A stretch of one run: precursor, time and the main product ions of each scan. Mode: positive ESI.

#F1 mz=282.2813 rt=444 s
# big peaks (above 40% of base peak)
282.284,95.088,121.103
# mid-size peaks (10-40%)
109.100,170.104,111.081,151.109,164.924,223.136,142.120,181.164,239.040,96.091,141.099,163.147,98.064,135.115,153.125

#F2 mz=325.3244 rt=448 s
# big peaks (above 40% of base peak)
325.324,323.309
# mid-size peaks (10-40%)
107.876,136.069,143.118,181.011,224.120,237.129,123.118,163.111,218.127,261.848,303.133,300.912,282.837,193.962,280.298,306.288

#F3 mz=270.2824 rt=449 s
# big peaks (above 40% of base peak)
270.283
# mid-size peaks (10-40%)
151.156,223.258,227.121,252.238,178.023,197.118,230.145,163.114,226.256,157.975
# small peaks (below 10%)
229.217,103.104,119.861,156.930,170.024,211.244,240.826

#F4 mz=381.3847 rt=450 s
# big peaks (above 40% of base peak)
381.387,379.378,250.089,323.220,311.844,362.347,378.947,379.210,123.122
# mid-size peaks (10-40%)
205.130,260.068,142.125,364.326,379.337,252.086,338.893,298.793,321.075

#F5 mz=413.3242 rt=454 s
# big peaks (above 40% of base peak)
413.324
# mid-size peaks (10-40%)
411.383,302.824,411.357,83.015,153.092,290.361,350.341,220.210,235.209,165.164,372.288,298.951,309.196,323.320,345.997,411.315,206.891

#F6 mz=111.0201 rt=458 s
# big peaks (above 40% of base peak)
101.011,98.070,109.019

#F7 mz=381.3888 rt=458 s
# big peaks (above 40% of base peak)
381.385,341.248,149.138
# mid-size peaks (10-40%)
310.306,379.362,162.906,224.057,258.152,203.052,303.175,251.125,363.299,318.953,362.345,379.308,296.202,317.166,221.171

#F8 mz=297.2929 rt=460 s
# big peaks (above 40% of base peak)
297.294,147.103
# mid-size peaks (10-40%)
132.986,85.103,281.241,112.044,258.999,256.268,257.249,137.134
# small peaks (below 10%)
243.161

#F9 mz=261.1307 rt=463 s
# big peaks (above 40% of base peak)
261.132
# mid-size peaks (10-40%)
246.134,80.951,202.853,167.083,174.112
# small peaks (below 10%)
186.118,173.015,187.117,208.108,209.024,231.235

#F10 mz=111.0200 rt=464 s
# big peaks (above 40% of base peak)
100.032,97.011,96.067,100.008,78.995
# mid-size peaks (10-40%)
102.127

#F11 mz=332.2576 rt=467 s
# big peaks (above 40% of base peak)
332.254
# mid-size peaks (10-40%)
287.257,149.092,217.200,214.120,162.908,286.258,215.130,265.185,285.111,149.060,283.967,287.884,180.915,111.059,300.359,223.079,189.007

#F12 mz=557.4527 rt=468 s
# big peaks (above 40% of base peak)
301.213
# mid-size peaks (10-40%)
302.219,497.283,554.291,498.285
# small peaks (below 10%)
519.257,499.280,303.129,283.090,300.068,533.033,301.363,175.132,487.421,275.260,379.253,299.199,330.249

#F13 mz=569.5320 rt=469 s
# big peaks (above 40% of base peak)
569.534
# mid-size peaks (10-40%)
356.975,407.345,117.035,230.109,222.236,203.142,124.088,295.280
# small peaks (below 10%)
99.124,315.203,529.079,294.168,317.253,437.189,494.275,141.101,185.070

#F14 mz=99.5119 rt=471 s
# big peaks (above 40% of base peak)
99.509,91.820

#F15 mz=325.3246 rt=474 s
# big peaks (above 40% of base peak)
325.320,323.316,301.239,323.346
# mid-size peaks (10-40%)
111.118,263.899,323.182,141.163,135.113,171.153,284.298,95.088,323.210,281.121,282.339,285.320,220.867,314.195

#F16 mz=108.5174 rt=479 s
# big peaks (above 40% of base peak)
93.042,86.504,98.020

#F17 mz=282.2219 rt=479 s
# big peaks (above 40% of base peak)
282.220
# mid-size peaks (10-40%)
227.208,132.066,109.104,211.142,133.946,212.132,239.156,165.062,224.164,242.099,259.896,97.064,198.121
# small peaks (below 10%)
252.118,183.128,170.096,210.124

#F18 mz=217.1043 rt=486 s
# big peaks (above 40% of base peak)
217.104,101.940
# mid-size peaks (10-40%)
158.084,201.126,80.945,148.931
# small peaks (below 10%)
90.982,134.844,139.093,198.857

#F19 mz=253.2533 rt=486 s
# big peaks (above 40% of base peak)
172.097,162.040,86.105,106.037,139.058,186.107,169.197,210.100,112.045,231.147
# mid-size peaks (10-40%)
99.115,95.084,111.113
# small peaks (below 10%)
213.968

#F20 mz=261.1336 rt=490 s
# big peaks (above 40% of base peak)
261.134
# mid-size peaks (10-40%)
244.089,236.896,135.094,245.118,168.077,193.071,157.076,181.107
# small peaks (below 10%)
184.889,125.000,156.096,169.003

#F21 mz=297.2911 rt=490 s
# big peaks (above 40% of base peak)
297.292,167.063,239.235
# mid-size peaks (10-40%)
257.252,270.891,254.184,237.907,279.207,184.886,239.092,282.281,274.038
# small peaks (below 10%)
251.906

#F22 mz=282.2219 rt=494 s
# big peaks (above 40% of base peak)
282.222
# mid-size peaks (10-40%)
241.113,141.169,238.250,211.131,209.082,243.142,223.159,85.097,212.129
# small peaks (below 10%)
92.038,275.776

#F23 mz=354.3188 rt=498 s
# big peaks (above 40% of base peak)
354.320,331.305
# mid-size peaks (10-40%)
332.304,349.316,115.058,313.292,147.086,87.026,331.261,213.189,226.950
# small peaks (below 10%)
153.127,333.293,337.288,129.075,130.072,249.818,97.091

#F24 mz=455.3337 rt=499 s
# big peaks (above 40% of base peak)
455.336
# mid-size peaks (10-40%)
397.260,212.818,326.879,184.886,285.812,408.228,435.353,350.353,453.734,353.728,241.109,187.003,453.416,158.965,338.220,340.138,413.358

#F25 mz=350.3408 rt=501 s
# big peaks (above 40% of base peak)
350.343
# mid-size peaks (10-40%)
308.339,249.177,97.102,230.144,192.028,151.101,213.085
# small peaks (below 10%)
264.964,311.135,225.162,171.150,307.133,291.100,212.196,224.193,309.335,321.325

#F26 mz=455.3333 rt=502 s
# big peaks (above 40% of base peak)
455.335
# mid-size peaks (10-40%)
453.272,158.134,235.227,390.387,413.282,163.131,212.076,413.248,340.113,353.283,415.365,266.059,346.334,412.259,409.261,204.009,452.756

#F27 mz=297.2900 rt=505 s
# big peaks (above 40% of base peak)
297.289
# mid-size peaks (10-40%)
225.200,279.164,125.093,295.321,89.058,137.112,207.967,257.155,267.172,158.096,194.127,184.887,199.092,99.084,224.133,257.252,97.005

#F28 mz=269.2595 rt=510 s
# big peaks (above 40% of base peak)
269.263
# mid-size peaks (10-40%)
196.125,167.053,124.048,213.111,187.096,186.121,104.990,161.094,211.996
# small peaks (below 10%)
226.142,251.090,266.219

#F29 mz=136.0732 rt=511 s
# big peaks (above 40% of base peak)
136.073
# mid-size peaks (10-40%)
116.011,117.959,125.013

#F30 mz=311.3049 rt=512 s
# big peaks (above 40% of base peak)
311.303
# mid-size peaks (10-40%)
274.875,197.169,268.289,271.182,272.168,132.979,293.099,228.154,181.091,155.124,239.150,254.098,255.211,267.297,270.148,204.120,309.332

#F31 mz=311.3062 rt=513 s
# big peaks (above 40% of base peak)
311.309,171.152
# mid-size peaks (10-40%)
241.226,275.887,289.264,184.891,226.949,253.251,309.121,303.045,214.218,309.212,223.146,309.296,158.963,309.268
# small peaks (below 10%)
76.104,197.212

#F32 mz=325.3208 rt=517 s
# big peaks (above 40% of base peak)
325.321
# mid-size peaks (10-40%)
285.283,267.276,244.824,173.158,129.105,95.082,89.061,139.147,285.066,217.158,204.873,214.110,141.162,133.088,264.275,224.133
# small peaks (below 10%)
207.099

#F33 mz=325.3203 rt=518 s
# big peaks (above 40% of base peak)
325.321
# mid-size peaks (10-40%)
285.285,183.154,121.100,266.182,129.100,189.036,283.313,180.924,167.188,303.321,261.893,190.112,242.834,254.100,269.142,238.261,90.976

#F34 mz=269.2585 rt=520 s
# big peaks (above 40% of base peak)
269.260
# mid-size peaks (10-40%)
135.024,87.042,168.151,197.150,209.135,204.103,211.101,165.097,173.116,186.128,82.939,266.805,228.140,226.144,228.119
# small peaks (below 10%)
164.903

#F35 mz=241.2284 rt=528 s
# big peaks (above 40% of base peak)
241.229
# mid-size peaks (10-40%)
184.106,185.983,172.101,161.109,185.135,198.183,199.133,224.144,198.225,184.887,106.949,128.141,140.043
# small peaks (below 10%)
173.070

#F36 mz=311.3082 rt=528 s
# big peaks (above 40% of base peak)
311.309,142.954,172.101
# mid-size peaks (10-40%)
108.949,167.928,242.851,102.065,127.150,292.127,253.187,145.068,158.959,309.302,268.313,272.143,99.122,185.891,250.870

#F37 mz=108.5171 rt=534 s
# big peaks (above 40% of base peak)
108.080

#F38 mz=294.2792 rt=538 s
# big peaks (above 40% of base peak)
226.950,158.969,226.099,250.887,157.989,213.108,223.066,90.976
# mid-size peaks (10-40%)
184.888,207.099,115.109,183.044,254.107,265.259,231.041,234.149,215.141,265.191

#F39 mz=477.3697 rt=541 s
# big peaks (above 40% of base peak)
317.869,475.446,218.928,165.092,273.021,282.902,239.789,462.422,432.346,206.105,363.820,242.849,409.333,459.285,474.436,475.311,179.060,259.104

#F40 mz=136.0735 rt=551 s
# big peaks (above 40% of base peak)
136.076
# mid-size peaks (10-40%)
109.098,120.079

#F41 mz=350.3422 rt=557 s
# big peaks (above 40% of base peak)
350.343
# mid-size peaks (10-40%)
109.099,322.335
# small peaks (below 10%)
123.118,333.314,293.103,222.942,133.011,179.178,151.145,97.099,284.027,210.189,280.170,321.314,224.074,198.185,280.050

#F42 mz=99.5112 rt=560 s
# big peaks (above 40% of base peak)
89.005,80.939,83.081

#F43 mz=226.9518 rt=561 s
# big peaks (above 40% of base peak)
90.977,158.967
# mid-size peaks (10-40%)
90.997,140.997,145.955,200.118,163.962,185.124,184.210,97.103,139.119,210.178,226.949,161.972,206.188,117.975
# small peaks (below 10%)
116.973,167.116

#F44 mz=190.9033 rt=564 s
# big peaks (above 40% of base peak)
175.084,130.085,172.114,102.063,122.925,107.969,147.074,121.074,167.960,122.063,164.926

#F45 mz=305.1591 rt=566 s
# big peaks (above 40% of base peak)
305.157
# mid-size peaks (10-40%)
183.049,218.917,183.111,303.141,287.128,275.204,278.147,280.906,220.060,234.892,159.010,227.159,247.235,263.191
# small peaks (below 10%)
282.892,178.981,300.331

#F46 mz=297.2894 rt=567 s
# big peaks (above 40% of base peak)
297.289
# mid-size peaks (10-40%)
90.974,255.306,238.910,212.137,283.183,254.283,182.888,184.888,279.126,175.103,234.033,224.077,125.131
# small peaks (below 10%)
188.152,239.033,252.875,213.209

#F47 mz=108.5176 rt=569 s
# big peaks (above 40% of base peak)
83.924

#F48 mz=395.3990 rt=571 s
# big peaks (above 40% of base peak)
395.395,158.963,351.337,226.950
# mid-size peaks (10-40%)
90.973,135.092,217.208,271.267,393.342,101.071,331.294,329.257,393.377,197.162,195.122,132.912,285.023,307.321

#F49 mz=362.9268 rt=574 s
# big peaks (above 40% of base peak)
226.950,361.146
# mid-size peaks (10-40%)
158.960,294.956,293.064,361.195,265.091,225.950,252.876,307.168,159.982,90.975,226.982,240.267,80.950,89.064,296.105,154.154

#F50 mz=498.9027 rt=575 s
# big peaks (above 40% of base peak)
226.957
# mid-size peaks (10-40%)
90.978,455.370,495.349,228.113,158.958,224.072,190.039,496.572,419.463,298.748,413.341,497.302,168.115,232.900,302.796,416.103,430.332

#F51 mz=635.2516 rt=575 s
# big peaks (above 40% of base peak)
226.949,492.181,271.123,635.243,228.964,477.199,334.079,565.837,499.957,633.410,298.858,158.968,323.123,631.838,566.873,190.917,226.979,351.134

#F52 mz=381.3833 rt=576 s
# big peaks (above 40% of base peak)
381.382
# mid-size peaks (10-40%)
97.099,226.955,338.333,243.942,261.818,226.058,143.997,90.976,241.257,337.317,129.105,229.096,315.192,277.289,107.969,158.965,256.970

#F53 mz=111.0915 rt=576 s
# big peaks (above 40% of base peak)
111.092
# small peaks (below 10%)
100.010

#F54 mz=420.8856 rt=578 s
# big peaks (above 40% of base peak)
226.947,216.925,377.303,419.333,271.044,158.964,334.315,375.167,98.097,297.104,350.356,378.412,224.077,284.912,376.317
# mid-size peaks (10-40%)
377.211,320.356,151.096

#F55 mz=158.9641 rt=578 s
# big peaks (above 40% of base peak)
90.976
# mid-size peaks (10-40%)
97.914,117.102
# small peaks (below 10%)
109.035,144.068,146.828

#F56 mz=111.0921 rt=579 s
# big peaks (above 40% of base peak)
111.090
# mid-size peaks (10-40%)
102.121

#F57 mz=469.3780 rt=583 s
# big peaks (above 40% of base peak)
469.376
# mid-size peaks (10-40%)
467.410,467.366,184.886,190.102,226.952,197.067,438.712,104.965,235.972,268.103,353.205,242.841,382.189,430.319,351.388,287.174,200.957

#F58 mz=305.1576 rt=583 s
# big peaks (above 40% of base peak)
305.158
# mid-size peaks (10-40%)
95.084,90.973,212.253,248.146,189.111,303.173,205.173,303.135
# small peaks (below 10%)
287.142,303.211,190.132,303.246,303.108,236.929,257.969,268.015

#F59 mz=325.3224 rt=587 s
# big peaks (above 40% of base peak)
325.323
# mid-size peaks (10-40%)
158.964,323.304,90.977
# small peaks (below 10%)
213.221,279.243,98.101,255.246,115.084,108.990,256.875,267.231,180.084,210.882,308.299,309.304,143.118,212.119

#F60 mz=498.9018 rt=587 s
# big peaks (above 40% of base peak)
226.956,158.962,90.975
# mid-size peaks (10-40%)
97.095,362.927,496.323,161.015,194.957,300.173,291.878,221.996,297.050,302.962,381.956,497.387,333.338,359.258,336.792

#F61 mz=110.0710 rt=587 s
# big peaks (above 40% of base peak)
110.070
# mid-size peaks (10-40%)
99.511,88.003
# small peaks (below 10%)
108.529,108.513,101.834

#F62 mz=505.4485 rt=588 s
# big peaks (above 40% of base peak)
226.950,210.896,437.190,213.930,384.232,467.377,167.919,141.167,97.101,389.311,502.463,312.006,313.289,369.023,184.886,300.855,185.892,444.360

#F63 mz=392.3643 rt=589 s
# big peaks (above 40% of base peak)
392.367,349.366
# mid-size peaks (10-40%)
120.989,226.951,390.231,333.374,162.910,375.360,158.968,350.393,364.291,239.987,322.259,351.284,149.019,227.069,348.283,333.149

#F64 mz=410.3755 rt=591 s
# big peaks (above 40% of base peak)
410.374
# mid-size peaks (10-40%)
216.923,348.334,376.317,365.358,349.332,164.151,109.100,318.231,226.948,129.110,241.916,177.171,372.012,295.172,179.175,245.223,308.266

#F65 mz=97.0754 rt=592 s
# big peaks (above 40% of base peak)
97.076

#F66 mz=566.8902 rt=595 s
# big peaks (above 40% of base peak)
226.951,362.931
# mid-size peaks (10-40%)
158.965,430.915,294.940,124.087,498.906,90.977,295.958
# small peaks (below 10%)
343.192,160.972,320.847,431.918,563.229,564.301,497.134,564.537,359.993

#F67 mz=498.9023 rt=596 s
# big peaks (above 40% of base peak)
226.953,362.926,158.966,90.978
# mid-size peaks (10-40%)
496.328,430.980,146.082,426.739,216.945,323.334,224.071,348.335,230.972,272.093,117.095,383.002,159.967,300.073

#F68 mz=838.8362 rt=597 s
# big peaks (above 40% of base peak)
664.274,392.240,407.176,706.840,468.901,532.225,516.767,568.763,713.287,672.729,106.949,158.965,354.889,484.900,631.838,836.026,174.934,723.909

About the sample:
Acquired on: maXis
Run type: blank
Method: C18 reversed-phase, positive mode, maXis
Dataset: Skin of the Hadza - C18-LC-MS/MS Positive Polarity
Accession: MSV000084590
